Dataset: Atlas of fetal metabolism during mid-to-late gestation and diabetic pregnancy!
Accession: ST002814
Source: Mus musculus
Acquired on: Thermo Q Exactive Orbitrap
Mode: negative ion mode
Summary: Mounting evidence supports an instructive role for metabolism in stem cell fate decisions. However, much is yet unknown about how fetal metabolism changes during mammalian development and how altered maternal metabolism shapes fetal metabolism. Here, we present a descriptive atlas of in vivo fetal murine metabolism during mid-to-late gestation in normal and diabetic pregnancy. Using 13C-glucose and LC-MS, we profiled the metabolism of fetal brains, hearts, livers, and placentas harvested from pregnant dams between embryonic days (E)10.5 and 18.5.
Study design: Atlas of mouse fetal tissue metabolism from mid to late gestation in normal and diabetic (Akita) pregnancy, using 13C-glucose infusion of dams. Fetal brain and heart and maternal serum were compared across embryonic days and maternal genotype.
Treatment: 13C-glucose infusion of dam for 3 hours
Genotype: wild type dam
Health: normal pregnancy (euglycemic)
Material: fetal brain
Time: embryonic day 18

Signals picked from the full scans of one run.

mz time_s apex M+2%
182.935 33 1.1e5 -
183.030 33 9.9e4 -
184.932 33 3.5e4 -
167.052 33 2.0e4 -
182.938 40 7.4e4 -
166.029 46 3.4e4 -
183.028 60 1.0e5 -
166.075 60 3.3e4 -
184.934 63 3.2e4 -
167.052 63 2.2e4 -
343.063 67 1.8e4 -
166.065 67 1.6e4 -
94.992 67 1.5e4 -
411.089 67 1.1e4 -
183.030 70 8.9e4 -
166.077 74 3.4e4 -
173.956 74 1.9e4 -
184.937 74 1.4e4 -
184.893 81 3.9e4 -
166.030 81 3.4e4 -
569.263 84 1.9e5 -
182.936 84 1.3e5 -
182.988 84 1.1e5 -
182.955 84 9.9e4 -
184.932 84 4.5e4 -
883.532 87 1.4e5 -
747.516 87 1.3e5 -
367.357 87 8.4e4 -
637.305 87 7.4e4 -
832.511 87 6.4e4 -
857.516 87 5.3e4 -
882.526 87 4.9e4 -
746.512 90 1.6e5 -
121.321 90 1.4e5 -
255.190 90 1.4e5 -
840.537 90 1.2e5 -
870.583 90 1.1e5 -
816.538 90 1.0e5 -
547.428 90 1.0e5 -
283.318 90 9.9e4 -
283.214 90 8.9e4 -
421.225 90 8.5e4 -
892.569 90 8.4e4 -
336.327 90 8.0e4 -
810.527 90 7.4e4 -
788.514 90 7.4e4 -
847.587 90 7.0e4 -
547.629 90 6.9e4 -
564.343 90 6.9e4 -
341.269 90 5.2e4 -
395.389 90 4.1e4 -
279.233 92 1.6e5 -
485.554 92 1.4e5 -
359.145 92 1.3e5 -
321.173 92 1.2e5 -
293.178 92 1.1e5 -
485.421 92 1.0e5 -
546.945 92 1.0e5 -
555.272 92 9.6e4 -
88.061 92 8.9e4 -
368.262 92 8.3e4 -
295.123 92 8.2e4 -
343.158 92 8.1e4 -
255.288 92 8.1e4 -
331.264 92 7.1e4 -
428.206 92 6.7e4 -
183.010 92 6.2e4 -
335.152 92 6.1e4 -
342.247 92 6.0e4 -
91.176 92 5.6e4 -
814.523 92 5.5e4 -
373.169 92 5.3e4 -
255.176 92 5.0e4 -
323.169 92 4.9e4 -
136.821 92 4.8e4 -
121.572 92 4.6e4 -
307.275 92 3.7e4 -
865.540 92 3.6e4 -
90.952 92 2.8e4 -
297.243 96 1.8e5 -
269.248 96 1.7e5 -
305.248 96 1.6e5 -
269.212 96 1.6e5 -
469.248 96 1.5e5 -
281.216 96 1.5e5 -
280.294 96 1.5e5 -
326.269 96 1.4e5 -
285.221 96 1.3e5 -
280.201 96 1.3e5 -
509.287 96 1.2e5 -
280.229 96 1.2e5 -
283.210 96 1.2e5 -
271.227 96 1.2e5 -
186.112 96 1.1e5 -
267.092 96 9.4e4 -
278.126 96 9.4e4 -
280.300 96 9.2e4 -
283.314 96 9.0e4 -
341.178 96 8.4e4 -
362.236 96 7.5e4 -
391.248 96 7.5e4 -
357.300 96 7.2e4 -
269.089 96 7.0e4 -
322.238 96 6.8e4 -
763.559 96 6.7e4 -
91.242 96 6.2e4 -
716.522 96 5.6e4 -
345.129 96 5.1e4 -
313.078 96 4.6e4 -
88.173 96 4.5e4 -
70.317 96 4.5e4 -
340.248 99 1.9e5 -
185.154 99 1.8e5 -
239.059 99 1.6e5 -
255.342 99 1.6e5 -
846.584 99 1.5e5 -
269.139 99 1.4e5 -
485.153 99 1.3e5 -
298.238 99 1.3e5 -
265.107 99 1.2e5 -
276.233 99 1.2e5 -
412.188 99 1.2e5 -
255.184 99 1.2e5 -
255.247 99 1.0e5 -
227.219 99 1.0e5 -
599.319 99 8.5e4 -
248.080 99 7.9e4 -
344.280 99 5.5e4 -
848.597 99 5.4e4 -
772.528 99 4.6e4 -
395.243 99 4.5e4 -
213.148 99 4.4e4 -
329.269 99 4.4e4 -
797.560 99 4.1e4 -
225.185 99 3.3e4 -
85.171 99 2.8e4 -
280.234 102 1.4e5 -
385.165 102 1.2e5 -
198.185 102 1.2e5 -
183.029 102 1.0e5 -
619.287 102 9.8e4 -
341.280 102 9.8e4 -
299.258 102 8.2e4 -
283.391 102 7.2e4 -
211.133 102 6.8e4 -
350.246 102 6.6e4 -
278.373 102 6.3e4 -
348.230 102 6.2e4 -
462.298 102 6.1e4 -
524.298 102 5.3e4 -
184.988 102 4.1e4 -
252.233 102 3.4e4 -
436.282 105 1.2e5 -
500.276 105 1.1e5 -
421.155 105 1.1e5 -
253.144 105 8.2e4 -
227.107 105 7.9e4 -
278.200 105 5.9e4 -
250.075 105 5.8e4 -
377.267 105 5.3e4 -
210.149 105 5.1e4 -
448.173 105 3.7e4 -
330.264 105 3.6e4 -
184.934 105 3.4e4 -
244.118 105 3.4e4 -
85.003 105 3.2e4 -
253.086 105 2.8e4 -
554.308 108 1.8e5 -
409.235 108 1.3e5 -
326.233 108 1.2e5 -
182.937 108 1.0e5 -
155.106 108 9.6e4 -
184.133 108 6.7e4 -
450.262 108 4.6e4 -
512.267 108 4.5e4 -
151.039 108 3.2e4 -
199.133 108 3.0e4 -
280.384 111 1.8e5 -
242.175 111 1.7e5 -
528.292 111 1.5e5 -
170.117 111 1.5e5 -
182.897 111 1.4e5 -
148.951 111 1.0e5 -
163.075 111 8.4e4 -
277.156 111 8.0e4 -
435.251 111 4.2e4 -
227.289 111 4.1e4 -
185.117 111 4.0e4 -
324.217 111 3.7e4 -
99.044 111 3.2e4 -
232.068 114 1.6e5 -
243.171 114 1.3e5 -
465.143 114 9.3e4 -
156.026 114 8.6e4 -
173.117 114 7.9e4 -
213.022 114 7.2e4 -
246.080 114 6.1e4 -
916.469 114 6.0e4 -
187.096 114 5.9e4 -
145.122 114 4.0e4 -
